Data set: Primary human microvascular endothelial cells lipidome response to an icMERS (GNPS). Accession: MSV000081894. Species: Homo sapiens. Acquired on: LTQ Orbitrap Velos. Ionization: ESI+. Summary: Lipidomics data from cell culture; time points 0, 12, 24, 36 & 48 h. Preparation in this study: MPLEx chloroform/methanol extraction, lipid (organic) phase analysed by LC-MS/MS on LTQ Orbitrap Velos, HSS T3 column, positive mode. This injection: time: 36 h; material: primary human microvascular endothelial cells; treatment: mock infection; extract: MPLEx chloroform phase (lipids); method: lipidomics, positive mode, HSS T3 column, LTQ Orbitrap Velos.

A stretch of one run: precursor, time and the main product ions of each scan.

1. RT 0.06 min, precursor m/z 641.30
139.002 6
223.081 6
224.993 8
264.204 9
266.169 8
277.086 11
297.187 7
339.152 13
340.064 33
341.208 7
342.378 8
361.089 8
364.905 7
389.219 6
411.434 8
463.726 6
486.120 7
507.071 7
511.239 10
530.978 6
536.664 6
566.284 6
596.754 8
606.602 9
621.987 8
623.160 13
624.278 100

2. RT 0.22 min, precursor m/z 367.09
95.086 92
95.090 41
121.101 73
123.042 79
136.845 47
147.118 53
149.133 81
159.128 44
181.083 58
250.117 54
253.876 49
255.208 58
349.348 100

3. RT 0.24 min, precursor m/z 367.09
94.942 9
121.037 9
135.159 7
145.054 16
152.994 8
159.174 7
165.084 12
169.150 7
173.196 8
179.030 12
191.979 7
196.071 7
199.068 12
205.245 11
209.020 7
219.234 15
233.037 9
237.043 16
239.919 8
261.169 9
269.035 10
279.141 7
283.192 13
289.979 10
293.294 20
295.282 12
307.034 10
309.016 100
311.376 15
324.749 12
331.307 29
332.336 10
337.320 8
340.102 30
349.283 92
350.211 24

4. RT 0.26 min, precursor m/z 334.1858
65.091 22
97.073 85
99.062 38
109.110 40
111.070 30
112.954 79
114.972 40
143.189 15
149.141 46
150.096 14
155.183 18
156.833 28
166.022 18
169.167 52
171.199 43
173.116 15
179.109 25
201.041 17
214.221 20
227.229 33
232.275 25
233.143 33
235.966 21
236.991 30
241.185 18
250.177 17
257.083 31
273.204 16
275.028 24
276.196 15
283.270 29
287.038 15
289.282 18
299.303 24
317.206 100
325.137 21

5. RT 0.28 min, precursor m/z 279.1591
149.014 19
167.033 4
177.096 3
205.083 100
243.140 3
261.092 18

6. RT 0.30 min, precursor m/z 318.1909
83.044 13
92.971 6
95.091 6
97.118 10
99.081 21
101.116 9
109.064 12
111.129 8
113.036 17
123.064 9
126.983 9
128.914 6
137.092 8
141.014 10
142.983 11
149.050 5
157.026 32
169.147 9
171.172 6
183.018 8
193.071 8
197.187 6
201.013 5
215.154 12
223.125 5
236.969 8
239.159 7
241.171 13
243.069 11
253.232 6
255.022 11
265.235 5
273.206 11
283.101 21
300.111 11
301.124 100

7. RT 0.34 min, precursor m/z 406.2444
95.027 15
97.027 12
98.969 22
101.084 15
109.134 12
115.156 11
125.119 15
127.023 19
139.120 14
140.998 27
149.077 13
169.043 13
171.081 19
183.061 15
187.192 26
216.850 13
219.170 12
228.883 9
260.060 10
276.143 68
293.129 11
313.321 12
318.205 11
325.138 21
327.283 10
329.255 11
332.239 18
341.930 9
343.154 100
346.053 18
347.252 12
360.285 14
361.171 66
371.169 35
388.245 45
389.227 38

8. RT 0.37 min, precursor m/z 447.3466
110.142 4
123.147 3
124.160 4
141.102 72
148.896 7
153.094 4
158.206 3
167.079 4
209.918 3
226.054 4
227.229 3
242.263 4
289.106 100
293.209 8
306.269 7
307.209 28
349.376 5
366.007 4
368.296 4
383.759 4
384.388 17
393.881 6
400.477 5
401.724 6
402.347 18
412.354 4
417.210 3
429.298 16
430.359 16
431.183 23

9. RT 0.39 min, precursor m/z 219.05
51.041 6
71.091 10
90.122 9
107.146 13
109.068 13
120.908 21
137.043 30
140.962 47
145.004 35
159.100 28
160.998 44
163.866 11
174.088 15
177.108 31
178.002 14
191.090 32
194.959 6
200.960 100
202.058 34

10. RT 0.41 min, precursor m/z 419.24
155.009 14
168.883 7
178.132 12
191.134 11
207.874 9
212.992 6
216.111 11
219.829 7
227.758 12
246.157 9
250.879 12
254.995 12
258.028 13
265.315 35
275.066 24
279.126 8
287.155 6
289.196 8
297.101 8
298.870 7
321.038 21
325.052 8
337.328 10
338.317 6
342.071 8
345.216 7
355.357 9
356.283 42
360.274 8
363.334 11
373.227 19
374.104 21
383.763 11
384.420 7
401.174 100
402.238 26

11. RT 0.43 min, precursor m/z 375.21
117.033 13
121.032 14
127.069 9
139.021 10
150.119 12
151.132 11
169.015 13
179.116 11
188.190 10
189.224 13
211.208 13
212.053 12
224.995 11
237.296 11
239.032 14
244.237 10
245.126 16
247.940 13
263.075 9
265.032 9
276.982 31
279.267 14
287.038 10
293.179 27
294.971 23
298.304 14
315.175 27
317.296 22
330.326 31
331.193 23
340.933 9
347.270 10
349.967 13
357.168 100
358.316 70
361.406 17

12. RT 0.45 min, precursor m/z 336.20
81.086 18
94.990 18
98.984 75
101.119 20
112.063 17
123.018 16
125.133 60
137.040 43
139.141 33
149.177 35
154.029 40
156.947 55
165.184 13
177.866 27
179.106 17
195.228 29
198.086 25
199.004 30
222.264 44
227.039 24
236.039 36
248.202 37
262.148 29
276.242 54
280.939 19
284.279 17
285.180 16
290.312 31
291.073 59
292.106 14
300.255 26
301.342 34
308.194 17
312.966 17
318.257 100
319.193 71

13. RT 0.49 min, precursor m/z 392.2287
97.132 17
99.045 11
109.130 11
111.123 9
113.116 50
123.122 17
141.147 10
149.062 44
150.062 27
153.170 8
155.043 12
167.068 18
191.201 8
199.094 11
215.224 10
243.023 14
243.948 7
245.112 8
262.206 24
271.238 7
277.173 9
279.206 12
280.173 47
292.246 10
317.281 7
329.151 30
332.379 9
333.105 9
341.203 9
346.875 8
357.145 26
364.373 8
369.217 9
374.210 100
375.266 80
377.361 7

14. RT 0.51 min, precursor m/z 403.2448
99.134 12
149.040 9
162.139 11
163.097 12
170.143 11
195.130 13
197.110 8
205.119 10
229.171 12
255.052 13
256.908 13
271.178 18
272.217 17
273.331 10
277.256 9
283.208 10
284.011 12
299.057 8
305.006 34
311.178 10
318.210 15
322.965 10
329.388 27
339.147 11
340.178 18
343.127 14
357.346 9
358.238 23
359.222 10
366.450 17
367.291 27
368.191 11
385.335 100
386.208 54
387.420 13
388.274 9

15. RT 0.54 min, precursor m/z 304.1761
97.128 6
99.136 8
113.125 16
129.029 4
139.179 6
147.166 4
149.169 3
153.177 7
169.109 11
183.150 12
185.135 5
194.049 5
195.245 4
203.116 8
209.100 8
214.171 4
227.128 5
228.049 5
241.063 5
243.064 5
244.209 6
245.150 8
251.155 3
253.292 6
259.291 17
263.005 13
265.939 4
269.194 18
275.999 11
285.994 26
287.137 100
288.241 4

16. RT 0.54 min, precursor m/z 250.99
223.977 20
241.988 87
250.988 100

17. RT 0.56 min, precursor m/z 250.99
105.117 7
109.125 4
112.993 22
117.140 11
121.071 11
123.043 38
125.021 19
141.074 10
142.944 8
147.134 14
149.126 19
151.129 9
159.064 13
163.014 11
165.209 7
166.053 4
173.135 3
175.200 15
179.112 11
187.209 6
191.192 23
195.226 8
209.218 45
215.221 19
219.142 5
223.079 20
233.089 100
233.796 12

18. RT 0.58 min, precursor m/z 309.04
107.117 9
109.134 14
121.033 15
123.116 21
134.957 11
139.085 10
147.161 14
155.176 16
163.162 8
165.008 17
166.955 17
173.185 12
175.086 22
175.857 7
177.073 10
179.023 11
187.191 13
192.242 10
195.140 8
197.136 12
215.217 9
219.134 15
220.023 9
221.042 11
223.992 12
227.281 9
233.197 12
247.141 16
249.274 50
250.014 21
251.293 41
263.125 18
265.204 15
273.205 34
291.258 100
292.171 15

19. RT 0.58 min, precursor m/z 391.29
149.024 100
167.034 12
278.014 4
281.139 5
292.996 3

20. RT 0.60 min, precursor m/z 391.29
148.970 100
149.878 3
166.923 36
213.051 3
237.235 5
242.859 3
250.033 4
251.077 6
252.869 6
261.259 18
263.311 4
279.070 96
279.880 3
289.177 6
303.182 5
307.141 5
328.147 7
331.091 7
333.219 8
342.105 6
345.219 5
346.193 11
363.144 4
373.310 34
374.344 19

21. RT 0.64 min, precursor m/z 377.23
110.075 18
113.031 13
123.108 8
149.025 13
157.803 20
167.144 9
168.972 13
175.035 17
207.075 9
229.013 9
246.280 9
261.224 15
272.926 8
274.056 8
275.106 14
279.331 10
285.278 9
287.121 15
289.332 19
296.678 17
301.255 17
302.349 17
310.277 20
315.042 21
315.958 8
317.117 29
323.267 9
330.336 10
332.249 13
333.012 18
336.813 17
341.252 29
342.185 8
352.031 7
359.163 100
360.238 61

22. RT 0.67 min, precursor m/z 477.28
122.988 19
125.122 13
142.874 15
144.060 12
157.069 11
159.119 22
213.188 13
221.254 15
235.096 17
253.302 20
271.158 25
283.263 15
289.063 16
307.109 11
333.290 14
346.297 16
357.235 22
364.077 15
379.184 44
388.340 22
389.176 21
403.306 25
404.366 13
406.279 15
414.041 26
417.442 39
419.212 24
431.404 13
433.418 21
434.037 26
442.387 22
444.342 31
456.022 12
459.149 97
460.358 100
461.207 21

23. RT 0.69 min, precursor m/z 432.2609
98.135 15
113.125 20
119.083 12
127.090 25
139.132 22
141.133 43
157.201 12
165.185 15
177.106 12
195.236 18
211.066 25
215.823 33
223.086 18
246.248 12
265.276 24
275.233 32
279.330 39
287.924 11
289.094 63
302.284 22
304.070 15
305.251 12
314.229 16
320.874 16
322.889 13
335.142 13
343.096 16
356.255 18
370.287 20
373.072 28
375.414 20
397.130 20
398.274 47
414.335 24
415.482 100
416.322 54

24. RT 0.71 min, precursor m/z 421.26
141.079 11
154.985 44
172.139 8
204.179 11
209.178 10
223.036 10
237.274 7
250.852 9
267.310 11
275.193 10
286.016 11
289.940 17
294.185 7
301.248 12
304.996 14
312.283 8
317.001 8
318.187 12
319.059 8
323.134 19
333.277 10
344.268 7
359.091 33
361.255 12
363.145 14
365.312 11
375.322 23
376.385 48
377.044 11
385.196 17
389.164 11
393.339 20
394.164 12
394.904 12
403.104 100
404.256 50

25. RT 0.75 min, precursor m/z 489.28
139.178 17
143.170 16
158.168 16
207.203 14
210.983 17
222.029 14
227.185 34
253.039 15
261.170 14
283.104 13
287.245 15
327.246 20
335.249 27
342.861 14
344.761 22
364.378 14
366.795 17
369.194 14
371.426 14
381.337 23
391.261 52
401.023 62
402.038 16
411.052 13
426.304 47
427.474 16
429.034 31
431.882 13
438.423 17
444.483 24
445.120 42
454.305 22
471.122 100
472.388 63
478.307 62
481.014 51

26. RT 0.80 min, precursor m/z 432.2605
109.094 6
113.070 8
125.030 9
127.139 10
137.091 4
139.131 6
155.044 4
157.118 6
161.182 4
169.113 6
171.187 7
220.869 4
259.242 4
266.271 4
271.287 6
315.696 6
327.295 4
344.038 3
344.898 3
355.282 3
357.178 4
367.133 4
369.230 22
370.152 5
372.974 4
375.239 4
387.194 15
388.156 4
397.151 14
414.488 19
415.246 100

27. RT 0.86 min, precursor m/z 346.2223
96.999 9
123.151 13
125.121 5
135.100 3
136.031 4
143.026 4
153.200 5
171.111 11
173.171 5
183.134 6
201.064 7
223.083 5
225.199 4
256.941 5
258.918 5
265.245 3
269.146 13
271.040 4
283.082 10
289.184 5
301.341 32
303.292 5
311.215 15
317.225 3
328.257 29
329.227 100
330.135 15

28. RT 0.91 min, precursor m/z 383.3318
97.066 7
125.056 8
135.058 7
137.084 8
138.974 8
165.107 9
175.187 7
179.180 7
185.062 9
197.239 8
227.158 8
229.232 7
237.148 7
247.204 53
248.214 6
253.139 42
255.168 10
257.053 12
259.233 10
262.957 13
267.329 7
271.251 8
279.058 15
285.146 14
293.279 9
295.243 17
301.109 12
307.334 8
311.116 12
320.203 6
323.088 18
327.127 8
338.863 21
347.044 6
365.206 100
366.267 15

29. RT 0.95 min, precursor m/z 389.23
97.110 10
149.029 5
165.041 4
188.219 4
194.025 9
195.194 6
197.208 11
199.132 5
221.274 9
223.048 4
243.096 5
255.278 7
256.835 16
269.236 4
272.951 8
283.197 7
291.002 20
293.188 9
303.054 4
311.343 10
313.367 7
315.363 12
325.279 4
326.279 26
329.160 20
330.112 10
331.176 5
343.139 20
345.378 29
347.065 15
352.804 13
354.223 10
363.275 6
371.185 100
372.272 66
373.095 13

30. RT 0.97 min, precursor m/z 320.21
99.115 18
101.122 8
109.129 9
113.016 6
123.064 9
124.066 5
125.119 8
127.140 8
130.947 6
139.185 5
141.105 7
157.031 14
159.036 10
167.137 6
169.041 5
173.123 9
180.113 5
185.184 11
190.163 6
195.095 5
197.211 6
227.030 11
229.204 9
246.290 4
253.072 13
257.231 7
259.811 10
260.764 10
267.194 6
275.153 10
278.695 10
284.278 14
285.164 31
298.776 4
302.151 30
303.116 100

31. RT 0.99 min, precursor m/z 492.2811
122.124 19
124.044 15
125.167 13
147.152 13
155.152 15
158.128 21
171.171 13
203.241 13
211.191 17
234.837 18
260.120 18
265.237 18
285.144 13
305.292 24
329.066 32
335.883 31
362.227 17
365.124 29
366.964 24
373.332 28
375.066 17
394.664 23
399.253 13
412.302 15
417.199 17
421.108 13
433.292 14
437.308 16
449.048 64
451.752 19
457.163 37
466.347 18
475.047 100
476.245 38
477.009 16
484.756 19

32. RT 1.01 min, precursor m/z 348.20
97.091 14
111.138 12
113.034 11
127.014 8
141.143 10
146.889 5
155.199 18
169.146 10
173.032 10
177.115 4
178.188 5
181.007 4
197.174 17
205.869 5
215.267 12
218.146 22
227.169 9
250.234 9
262.961 5
285.157 19
288.025 8
288.939 5
291.299 6
296.280 5
297.269 4
303.268 13
313.096 5
327.174 9
330.244 55
331.271 100
334.240 6

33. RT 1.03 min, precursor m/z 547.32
129.049 9
242.984 12
257.323 10
280.298 28
301.294 14
310.328 9
331.219 12
341.340 25
353.385 13
364.250 10
369.237 10
403.088 9
411.210 10
415.169 11
416.790 12
421.116 15
427.279 12
431.483 8
442.486 16
444.962 10
449.081 13
450.448 14
462.782 11
467.322 7
468.339 13
470.337 8
471.370 8
501.390 13
502.423 15
503.260 19
505.395 8
512.407 21
517.611 11
528.612 100
529.628 81
530.442 62

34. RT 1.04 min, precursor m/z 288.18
97.064 3
106.086 100
113.059 3
186.912 5
196.786 3
208.156 3
216.999 4
227.201 32
229.189 3
258.804 4
270.247 6

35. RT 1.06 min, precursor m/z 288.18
101.108 4
106.085 89
111.113 7
123.121 28
137.121 7
153.138 13
168.928 6
201.059 3
228.276 5
241.139 5
243.008 11
253.242 10
271.178 100
272.299 3

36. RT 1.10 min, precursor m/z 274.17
239.163 23
256.282 11
257.131 100

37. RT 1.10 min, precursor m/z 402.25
97.064 35
149.888 23
151.170 21
198.011 26
201.159 22
247.879 19
269.794 19
281.747 22
365.319 27
366.325 32
383.333 46
384.335 100

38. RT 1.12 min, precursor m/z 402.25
99.131 7
115.103 6
123.104 18
153.183 7
157.171 15
169.038 7
176.198 12
199.206 8
254.147 6
267.289 13
271.316 15
272.330 9
273.267 6
281.325 6
283.187 7
284.086 10
293.329 9
297.252 13
300.211 7
304.913 6
313.285 7
315.184 6
321.199 11
338.981 14
341.367 7
351.219 10
355.666 6
357.241 18
359.113 8
360.862 16
365.404 16
366.347 42
367.208 23
383.400 41
385.266 100
386.065 10

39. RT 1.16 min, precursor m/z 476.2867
121.055 3
137.066 4
139.150 6
150.931 3
157.059 5
171.130 4
173.201 3
179.187 4
181.040 5
183.178 4
199.083 4
232.159 4
257.067 5
280.281 3
285.187 7
301.179 3
304.335 4
329.284 6
346.259 12
357.292 4
378.699 3
402.282 11
403.477 5
404.470 4
409.425 4
413.343 15
420.462 8
423.316 4
425.448 3
431.266 5
432.963 4
434.817 4
440.247 5
441.362 30
458.236 24
459.307 100

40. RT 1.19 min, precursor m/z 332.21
99.130 3
127.002 7
137.110 3
144.103 4
156.995 4
167.147 6
169.138 14
213.138 9
227.169 5
237.205 4
251.079 5
255.257 5
257.098 3
260.149 5
267.894 3
269.324 4
287.299 7
289.007 5
290.805 4
295.941 5
297.217 14
314.020 14
315.162 100
